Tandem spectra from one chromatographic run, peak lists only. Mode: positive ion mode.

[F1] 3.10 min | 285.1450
Product m/z rel_int
-----------------------
125.135     100
165.096     93
121.028     92
244.994     92
268.250     86
141.144     83
261.925     81
204.994     78
169.103     76
131.103     75
255.998     69
265.198     69
243.299     68
139.033     66

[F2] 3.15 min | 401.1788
Product m/z rel_int
-----------------------
217.086     100
383.148     95
331.117     88
384.168     66
247.096     64
372.154     59
322.078     50
167.071     48
371.152     46
323.128     43
316.089     42
393.707     41
339.124     38
231.089     37

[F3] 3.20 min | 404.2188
Product m/z rel_int
-----------------------
402.128     100
394.213     78
193.088     74
268.090     67
389.111     58
314.144     56
316.123     55
272.149     54
393.706     54
393.189     52
252.124     51
310.098     49
214.076     48
211.047     47

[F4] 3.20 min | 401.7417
Product m/z rel_int
-----------------------
393.214     100
211.093     86
202.061     68
217.089     60
235.166     51
212.104     44
310.087     44
252.121     43
162.064     41
383.150     41
399.179     41
145.840     40
331.118     39
391.921     39

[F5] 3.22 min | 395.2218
Product m/z rel_int
-----------------------
393.207     100
324.102     80
260.067     71
263.012     62
203.138     61
193.157     60
391.373     54
362.327     53
151.040     49
293.089     49
283.171     45
318.935     44
261.880     42
368.424     39

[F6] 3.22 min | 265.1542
Product m/z rel_int
-----------------------
116.062     100
145.105     100
124.048     97
149.988     93
249.150     93
219.040     92
148.180     89
208.988     89
206.055     87
218.949     82
221.059     80
172.856     75
115.059     74
121.105     70

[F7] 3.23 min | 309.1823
Product m/z rel_int
-----------------------
307.150     100
267.175     30
157.122     29
110.039     29
177.001     29
293.201     27
277.079     27
98.974      26
228.046     24
182.054     24
253.140     24
250.040     23
124.144     23
161.096     20

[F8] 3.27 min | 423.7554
Product m/z rel_int
-----------------------
415.216     100
181.053     51
387.196     39
404.241     39
415.737     38
422.149     38
183.079     37
209.069     36
365.691     36
193.122     34
402.028     34
249.056     31
393.747     31
345.063     30

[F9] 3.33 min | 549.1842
Product m/z rel_int
-----------------------
526.992     100
546.286     97
409.133     94
90.934      88
183.062     88
472.087     79
526.491     79
178.040     76
411.245     76
323.744     74
446.950     74
239.150     73
244.128     68
351.242     68

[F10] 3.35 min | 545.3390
Product m/z rel_int
-----------------------
343.098     100
181.049     94
325.090     47
527.178     45
185.083     38
205.091     29
401.139     29
529.495     28
221.015     27
321.039     27
279.034     27
523.600     26
469.069     25
543.211     25

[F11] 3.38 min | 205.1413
Product m/z rel_int
-----------------------
178.119     100
166.074     35
162.820     35
149.092     30
144.997     29
155.165     29
162.003     29
128.952     28
158.189     28
126.969     27
201.095     27
160.117     26
123.035     25
106.848     25

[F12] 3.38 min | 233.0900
Product m/z rel_int
-----------------------
160.117     100
193.980     98
202.095     98
216.014     86
231.086     78
231.164     76
224.025     75
179.837     71
180.965     69

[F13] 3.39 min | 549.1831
Product m/z rel_int
-----------------------
526.497     100
245.068     95
300.777     95
233.078     83
332.057     83
546.640     83
133.976     81
409.097     81
433.476     81
295.041     76
302.931     76
517.045     76
301.108     75
251.099     73

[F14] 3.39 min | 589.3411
Product m/z rel_int
-----------------------
586.824     100
496.182     65
327.090     59
173.104     57
289.997     54
576.055     51
587.324     51
95.052      50
342.086     50
351.212     47
557.089     46
264.783     45
322.127     45
155.088     44

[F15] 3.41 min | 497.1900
Product m/z rel_int
-----------------------
151.038     100
298.160     38
456.118     30
423.237     29
207.065     27
155.046     26
103.959     24
296.077     24
153.040     23
402.191     22
311.111     22
222.084     21
319.187     21
169.044     20

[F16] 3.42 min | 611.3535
Product m/z rel_int
-----------------------
600.329     100
600.833     86
609.359     84
253.140     53
522.303     53
607.765     51
516.615     50
137.055     45
206.948     45
467.937     45
151.045     44
444.068     44
463.136     44
418.493     42

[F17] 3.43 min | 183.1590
Product m/z rel_int
-----------------------
156.140     100
157.140     69
141.961     47
97.994      31
153.997     31
158.141     30
167.109     25
142.980     21
142.963     20

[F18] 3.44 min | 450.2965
Product m/z rel_int
-----------------------
221.139     100
202.047     61
146.078     60
199.119     56
408.188     51
283.168     49
431.227     47
271.165     46
229.980     45
277.232     45
433.211     44
253.181     43
289.180     42
411.155     42

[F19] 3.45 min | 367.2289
Product m/z rel_int
-----------------------
251.124     100
360.897     55
293.138     51
323.218     51
192.798     47
307.161     47
331.191     46
365.184     44
365.131     42
105.076     41
301.886     41
313.186     40
151.006     39
211.128     39

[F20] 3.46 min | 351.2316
Product m/z rel_int
-----------------------
291.132     100
293.157     83
332.903     74
289.905     71
349.112     69
335.307     68
206.001     62
346.099     60
292.125     59
156.096     56
189.012     50
169.021     49
211.076     47
223.130     46

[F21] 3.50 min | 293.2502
Product m/z rel_int
-----------------------
160.132     100
271.158     80
136.023     67
142.117     57
273.207     53
115.149     50
213.021     48
291.215     48
184.049     47
275.122     45
234.084     44
254.046     44
257.110     44
150.095     41

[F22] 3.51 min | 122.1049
Product m/z rel_int
-----------------------
104.032     100
106.063     81

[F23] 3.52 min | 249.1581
Product m/z rel_int
-----------------------
116.962     100
210.085     98
205.025     90
118.990     64
161.055     64
205.998     64
211.073     64
217.086     60
193.124     57
103.042     43
171.091     31
177.937     24

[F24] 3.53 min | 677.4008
Product m/z rel_int
-----------------------
675.887     100
351.206     71
674.356     62
675.381     55
674.964     50
610.633     42
301.122     41
437.829     38
279.144     37
168.077     36
339.185     36
614.115     36
631.102     36
674.874     35

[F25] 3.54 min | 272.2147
Product m/z rel_int
-----------------------
215.145     100
213.131     31
182.124     29
211.088     25
171.081     24
174.992     21
209.106     21
97.945      20
216.142     20
182.094     18
197.113     18
229.108     17
253.913     17
166.993     16

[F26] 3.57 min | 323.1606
Product m/z rel_int
-----------------------
321.216     100
161.141     85
252.928     85
239.111     78
167.145     76
77.054      74
91.101      74
261.073     71
290.078     71
291.072     69
280.056     67
205.080     64
226.038     55
265.143     55

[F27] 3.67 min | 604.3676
Product m/z rel_int
-----------------------
338.039     100
602.350     93
374.909     89
388.964     87
359.129     84
533.276     79
453.135     75
199.088     72
365.105     70
393.120     70
285.003     67
325.199     67
410.136     67
437.971     66

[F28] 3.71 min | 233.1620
Product m/z rel_int
-----------------------
231.095     100
203.061     91
153.126     88
193.003     88
203.180     86
157.097     84
158.960     81
159.963     79
195.100     79
178.056     72
193.994     67
147.967     65
217.092     65
193.119     63

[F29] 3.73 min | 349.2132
Product m/z rel_int
-----------------------
137.064     100
172.106     98
161.998     94
291.134     85
259.201     81
303.108     79
333.259     79
163.112     75
347.170     72
290.139     68
225.759     66
302.966     57
333.193     55
273.118     47

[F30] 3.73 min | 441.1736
Product m/z rel_int
-----------------------
439.209     100
235.792     79
373.111     71
409.105     68
191.141     67
144.079     65
439.292     64
220.950     62
305.082     62
323.085     59
438.658     59
413.168     58
434.749     56
233.153     55

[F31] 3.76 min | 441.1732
Product m/z rel_int
-----------------------
418.130     100
439.273     97
349.179     81
426.239     81
438.758     79
268.080     76
167.091     73
330.699     71
352.377     70
245.139     67
299.147     67
421.241     64
269.140     63
398.170     63

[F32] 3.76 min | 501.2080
Product m/z rel_int
-----------------------
441.150     100
443.147     19
283.205     18
214.024     17
147.090     16
387.121     16
349.030     15
324.116     15
289.045     14
437.126     14
160.992     14
499.263     14
446.243     14
155.932     13

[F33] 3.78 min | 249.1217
Product m/z rel_int
-----------------------
225.135     100
93.035      95
153.131     91
118.082     88
204.085     88
247.047     86
221.033     83
184.044     81
161.090     79
179.078     78
210.083     76
227.005     76
208.011     74
191.105     72

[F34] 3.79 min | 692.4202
Product m/z rel_int
-----------------------
278.077     100
392.212     95
675.937     86
307.276     84
446.159     82
299.157     81
690.428     77
239.040     75
678.314     75
379.206     74
643.663     74
370.900     72
643.552     72
349.205     70

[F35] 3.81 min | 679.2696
Product m/z rel_int
-----------------------
337.113     100
360.651     100
531.820     96
590.642     96
307.158     90
151.870     86
676.899     86
677.252     86
443.171     85
365.204     83
495.021     83
171.183     77
310.115     77
351.212     73

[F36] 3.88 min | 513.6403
Product m/z rel_int
-----------------------
199.129     100
511.971     63
364.209     62
398.143     58
430.114     58
511.654     55
257.819     53
268.090     52
427.769     52
456.250     51
505.947     51
511.998     51
375.051     47
362.892     45

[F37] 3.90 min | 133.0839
Product m/z rel_int
-----------------------
131.060     100
98.099      87
106.067     82

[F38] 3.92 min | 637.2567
Product m/z rel_int
-----------------------
635.218     100
179.078     71
292.085     67
635.250     67
591.465     63
101.061     59
355.158     58
635.530     56
435.239     53
364.087     52
439.230     51
207.062     49
549.109     49
547.795     48

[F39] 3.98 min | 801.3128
Product m/z rel_int
-----------------------
399.144     100
638.247     84
188.055     74
419.210     69
367.192     63
555.976     63
786.225     63
387.148     59
477.233     59
666.090     59
167.068     58
798.420     58
219.143     55
247.016     55

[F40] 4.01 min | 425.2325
Product m/z rel_int
-----------------------
372.454     100
423.206     95
238.105     91
423.217     91
388.206     75
281.092     73
423.278     67
405.114     66
324.120     64
274.086     62
354.236     61
407.203     61
391.247     59
170.977     58

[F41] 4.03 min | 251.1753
Product m/z rel_int
-----------------------
249.145     100
210.086     67
184.014     49
226.759     46
208.083     41
248.996     35
166.117     27
229.045     26
120.049     15

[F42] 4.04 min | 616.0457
Product m/z rel_int
-----------------------
614.364     100
613.686     81
413.318     77
602.019     65
609.360     65
569.306     62
102.068     61
276.146     61
360.866     60
133.087     58
597.350     58
523.250     57
181.046     56
309.184     56

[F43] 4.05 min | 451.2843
Product m/z rel_int
-----------------------
390.162     100
333.262     98
449.177     94
192.077     93
234.078     93
145.052     87
425.114     87
141.068     83
224.046     81
242.185     81
391.047     81
239.003     80
448.247     80
134.085     78

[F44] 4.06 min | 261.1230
Product m/z rel_int
-----------------------
85.986      100
206.990     93
174.981     87
182.064     87
223.106     85
259.075     85
235.951     83
250.128     74
253.127     72
211.114     70
252.134     63
145.040     61
135.114     31
132.914     11

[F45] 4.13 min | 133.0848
Product m/z rel_int
-----------------------
98.099      100
116.107     86
83.002      80
117.044     78
106.067     61

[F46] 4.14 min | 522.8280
Product m/z rel_int
-----------------------
221.141     100
521.308     70
301.844     53
316.852     53
137.060     50
301.900     50
265.176     49
177.111     47
312.134     45
371.088     45
358.131     44
375.232     43
513.292     43
155.098     41

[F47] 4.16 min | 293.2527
Product m/z rel_int
-----------------------
160.132     100
273.215     50
209.115     29
253.967     29
203.039     25
149.020     24
161.138     24
97.063      23
141.016     23
189.173     23
141.927     20
199.029     19
237.108     17
116.952     15

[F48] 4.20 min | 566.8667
Product m/z rel_int
-----------------------
221.137     100
133.084     68
221.086     62
141.972     61
419.137     61
294.856     60
565.145     60
243.168     56
565.366     55
199.122     54
353.704     54
317.703     53
474.057     50
563.188     50

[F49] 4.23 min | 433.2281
Product m/z rel_int
-----------------------
111.050     100
418.273     89
385.108     72
378.695     71
413.212     71
123.080     67
221.936     65
284.845     64
287.113     61
182.073     60
227.128     60
235.124     60
414.217     60
319.149     58

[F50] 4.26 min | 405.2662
Product m/z rel_int
-----------------------
387.233     100
388.236     81
245.134     55
217.144     47
227.134     39
265.156     34
389.235     34
246.144     33
369.232     32
370.223     32
210.060     31
244.943     31
383.224     31
216.951     30

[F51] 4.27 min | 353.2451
Product m/z rel_int
-----------------------
351.220     100
293.110     57
123.080     53
285.272     51
257.988     50
255.120     46
255.161     44
296.026     44
159.099     43
182.161     41
197.046     41
351.181     41
293.205     40
287.208     39

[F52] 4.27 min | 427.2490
Product m/z rel_int
-----------------------
425.217     100
425.237     88
181.083     49
222.913     49
294.037     49
369.195     49
305.072     47
385.237     44
158.014     41
335.209     41
347.200     41
425.244     40
411.238     39
325.192     38

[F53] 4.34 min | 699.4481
Product m/z rel_int
-----------------------
302.194     100
144.076     92
441.255     87
223.055     80
265.143     77
424.097     77
343.147     76
697.622     72
465.182     69
697.790     69
640.507     68
675.642     68
333.066     67
683.247     67

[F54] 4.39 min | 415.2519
Product m/z rel_int
-----------------------
191.070     100
300.167     100
138.820     98
383.103     93
149.095     91
399.272     87
209.081     83
182.011     81
269.014     81
283.098     81
219.091     80
195.897     78
297.110     72
132.026     70

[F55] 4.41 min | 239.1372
Product m/z rel_int
-----------------------
143.995     100
137.137     87
151.092     87
140.950     84
195.903     84
121.992     82
181.126     76
172.984     73
171.071     67
191.103     56
139.111     51

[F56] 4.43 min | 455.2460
Product m/z rel_int
-----------------------
344.052     100
398.219     98
149.080     87
299.206     86
207.080     81
243.075     79
409.706     77
437.122     77
359.703     76
358.877     71
324.859     68
373.196     66
383.154     66
401.175     66

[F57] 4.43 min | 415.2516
Product m/z rel_int
-----------------------
341.230     100
397.227     95
159.046     89
183.936     87
413.231     82
191.070     79
190.059     75
251.137     75
380.440     75
165.060     71
227.134     68
228.131     68
379.369     66
398.223     66

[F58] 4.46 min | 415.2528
Product m/z rel_int
-----------------------
264.981     100
413.273     100
397.231     92
257.129     85
227.134     82
389.785     80
94.077      78
215.982     78
311.217     78
227.158     77
149.059     68
288.112     63
98.107      62
336.394     62

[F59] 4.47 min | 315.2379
Product m/z rel_int
-----------------------
271.103     100
119.025     89
220.998     84
149.063     78
252.093     75
258.020     75
306.774     75
219.173     67
224.947     66
206.121     64
217.112     64
99.047      63
242.046     63
255.161     63

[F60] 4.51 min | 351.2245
Product m/z rel_int
-----------------------
349.179     100
141.004     78
348.265     70
349.211     63
139.978     60
161.090     60
193.091     60
265.296     60
262.309     56
349.138     52
154.076     51
246.894     48
306.214     46
273.214     44

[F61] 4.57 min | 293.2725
Product m/z rel_int
-----------------------
160.133     100
142.131     58
139.050     52
231.141     45
161.136     44
173.102     44
209.112     43
183.076     42
214.193     39
283.091     36
287.097     35
158.119     33
195.099     32
165.086     27

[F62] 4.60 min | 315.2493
Product m/z rel_int
-----------------------
202.096     100
254.932     100
304.676     92
194.985     90
272.035     90
133.105     88
278.260     88
247.138     84
127.003     76
100.988     75
134.020     75
149.061     71
276.226     69
273.224     65

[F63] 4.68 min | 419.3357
Product m/z rel_int
-----------------------
303.042     100
321.118     100
177.115     96
258.078     95
245.149     86
357.138     84
410.020     82
285.121     75
372.121     75
257.085     70
417.223     70
264.026     68
334.154     68
404.206     68

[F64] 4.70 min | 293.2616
Product m/z rel_int
-----------------------
160.135     100
211.074     28
161.139     20
107.970     19
251.102     18
273.217     17
212.977     17
105.070     16
227.035     16
162.133     15
236.049     15
274.215     14
125.001     12
183.081     12

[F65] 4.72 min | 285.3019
Product m/z rel_int
-----------------------
240.231     100
166.947     67
153.131     65
108.090     61
172.137     61
249.179     56
137.982     47
217.095     47
113.116     29
241.238     20
247.798     15

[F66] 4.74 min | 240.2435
Product m/z rel_int
-----------------------
220.084     100
200.134     92
231.098     86
228.112     84
105.014     75
199.116     73
238.148     73
150.056     71
134.966     68
196.092     67
183.175     63
133.018     60
157.956     56
102.046     51

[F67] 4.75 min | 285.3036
Product m/z rel_int
-----------------------
240.234     100
88.080      30
241.245     28
230.947     27
110.899     26
162.044     23
172.095     23
107.084     23
137.092     23
159.139     22
283.144     22
97.994      21
241.240     21
149.128     20

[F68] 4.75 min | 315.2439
Product m/z rel_int
-----------------------
128.961     100
194.995     85
185.775     72
236.126     72
115.147     67
203.036     65
293.174     62
258.126     60
287.140     58
313.194     58
183.078     57
221.033     55
303.108     52
205.796     43

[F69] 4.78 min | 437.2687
Product m/z rel_int
-----------------------
435.267     100
281.146     25
345.400     21
158.993     19
410.495     18
224.127     18
225.114     18
366.685     17
239.942     16
429.137     16
391.252     14
437.263     14
335.151     14
166.996     13

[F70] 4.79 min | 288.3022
Product m/z rel_int
-----------------------
286.290     100
220.995     77
123.969     74
240.235     66
258.219     66
270.280     64
128.110     62
231.138     60
144.103     59
241.234     58
171.102     56
263.019     55
106.087     53
254.250     53

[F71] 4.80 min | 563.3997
Product m/z rel_int
-----------------------
561.342     100
371.145     86
401.223     70
333.165     66
177.126     65
199.128     60
207.100     57
531.334     54
146.092     53
195.068     53
385.127     52
561.267     52
463.257     51
544.284     51

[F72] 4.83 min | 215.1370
Product m/z rel_int
-----------------------
174.994     100
125.983     98
105.057     78
97.996      59
184.114     53
199.122     52
175.999     48
177.065     48
203.129     48
160.094     41
185.095     40
145.866     39
105.074     37
171.099     37

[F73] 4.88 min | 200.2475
Product m/z rel_int
-----------------------
143.914     100
156.977     93
175.925     90
179.998     88
116.107     86
155.106     78
182.964     78
170.083     71
142.980     67
179.221     64
159.958     62
183.146     48
184.087     21

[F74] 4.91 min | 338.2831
Product m/z rel_int
-----------------------
100.993     100
179.115     98
322.174     98
157.004     88
242.111     85
174.064     81
137.125     79
262.999     79
305.211     75
122.943     71
154.989     67
278.130     67
257.244     63
291.150     58

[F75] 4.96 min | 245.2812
Product m/z rel_int
-----------------------
201.141     100
131.966     97
243.038     73
243.289     63
100.930     62
243.221     53
235.967     48
145.967     32
193.913     28
202.002     28
77.917      22

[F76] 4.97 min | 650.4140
Product m/z rel_int
-----------------------
648.068     100
441.272     85
647.355     82
155.073     80
217.115     71
271.218     71
353.199     69
111.991     65
648.296     65
195.098     63
647.952     63
531.283     62
620.003     62
634.377     60

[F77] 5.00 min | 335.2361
Product m/z rel_int
-----------------------
333.200     100
333.170     67
252.823     38
328.145     35
326.126     34
275.868     34
259.012     32
290.088     31
151.092     30
223.094     29
277.136     29
278.147     28
135.000     27
234.953     27

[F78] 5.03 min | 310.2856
Product m/z rel_int
-----------------------
269.977     100
161.121     69
253.070     57
308.261     53
275.214     52
230.246     51
272.875     51
178.176     49
191.141     49
273.181     49
274.030     48
160.952     44
293.217     38
279.883     37

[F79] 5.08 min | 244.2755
Product m/z rel_int
-----------------------
126.953     100
131.964     94
209.164     88
225.144     86
114.154     84
139.080     82
219.993     73
123.088     65
190.146     65
196.103     65
161.098     61
97.988      59
171.936     22

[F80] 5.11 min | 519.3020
Product m/z rel_int
-----------------------
177.060     100
193.000     98
475.657     96
243.178     94
311.129     90
309.142     87
445.882     83
510.002     81
323.079     79
391.216     79
516.281     77
304.020     73
505.790     73
363.195     71

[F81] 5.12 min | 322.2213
Product m/z rel_int
-----------------------
140.040     100
223.142     49
277.186     46
98.984      44
302.973     43
141.037     41
232.134     41
320.188     39
320.074     38
126.125     31
191.992     31
200.926     28
320.120     7

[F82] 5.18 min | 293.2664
Product m/z rel_int
-----------------------
273.212     100
291.222     84
160.133     80
138.108     71
140.108     69
87.891      52
161.138     51
254.967     50
280.112     49
263.147     48
232.025     47
131.001     44
163.072     43
232.959     43

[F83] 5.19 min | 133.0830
Product m/z rel_int
-----------------------
104.052     100
112.886     100
124.877     72
105.957     49

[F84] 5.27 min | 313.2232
Product m/z rel_int
-----------------------
93.076      100
222.135     94
257.216     91
208.166     85
295.948     81
255.995     77
279.224     66
311.168     64
295.188     60
305.191     60
311.214     57
293.195     40
255.323     30

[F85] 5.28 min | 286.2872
Product m/z rel_int
-----------------------
268.263     100
269.263     22
238.256     20
137.114     16
187.175     13
267.159     13
121.099     12
201.197     11
215.047     11
93.072      11
169.865     11
217.104     11
144.098     10
243.225     10

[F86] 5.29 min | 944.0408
Product m/z rel_int
-----------------------
822.151     100
631.288     79
639.078     75
845.279     67
527.342     64
854.143     64
455.834     63
915.329     60
317.172     58
692.984     57
941.384     57
347.029     55
459.009     55
169.189     54

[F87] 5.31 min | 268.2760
Product m/z rel_int
-----------------------
266.168     100
165.162     90
232.092     88
100.954     81
139.111     77
221.024     77
253.216     69
112.075     63
150.144     63
124.990     58
209.081     50
97.996      46
101.136     40

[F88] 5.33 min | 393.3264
Product m/z rel_int
-----------------------
268.270     100
148.190     76
349.150     72
289.956     71
372.866     71
228.053     69
240.772     69
377.445     65
251.162     64
177.052     63
245.127     61
336.292     60
198.889     57
271.270     57

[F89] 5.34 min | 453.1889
Product m/z rel_int
-----------------------
81.992      100
249.069     92
414.201     92
98.986      90
285.171     83
451.227     83
179.115     81
269.971     81
345.138     81
444.728     81
324.228     77
365.113     75
323.229     73
371.150     60

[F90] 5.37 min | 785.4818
Product m/z rel_int
-----------------------
437.190     100
190.962     20
783.451     20
107.090     19
644.183     18
301.145     18
711.461     18
206.899     17
281.202     17
443.205     17
346.784     17
439.201     17
441.322     17
501.164     17

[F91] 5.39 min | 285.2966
Product m/z rel_int
-----------------------
244.996     100
107.091     93
222.996     93
283.188     91
262.003     89
269.216     89
241.128     84
143.108     76
106.088     75
268.152     75
283.121     73
177.168     71
227.107     69
97.973      67

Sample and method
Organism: Homo sapiens
Mass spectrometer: maXis
Material: skin swab
Extract: ethanol-water (1:1)
Clinical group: healthy
Method: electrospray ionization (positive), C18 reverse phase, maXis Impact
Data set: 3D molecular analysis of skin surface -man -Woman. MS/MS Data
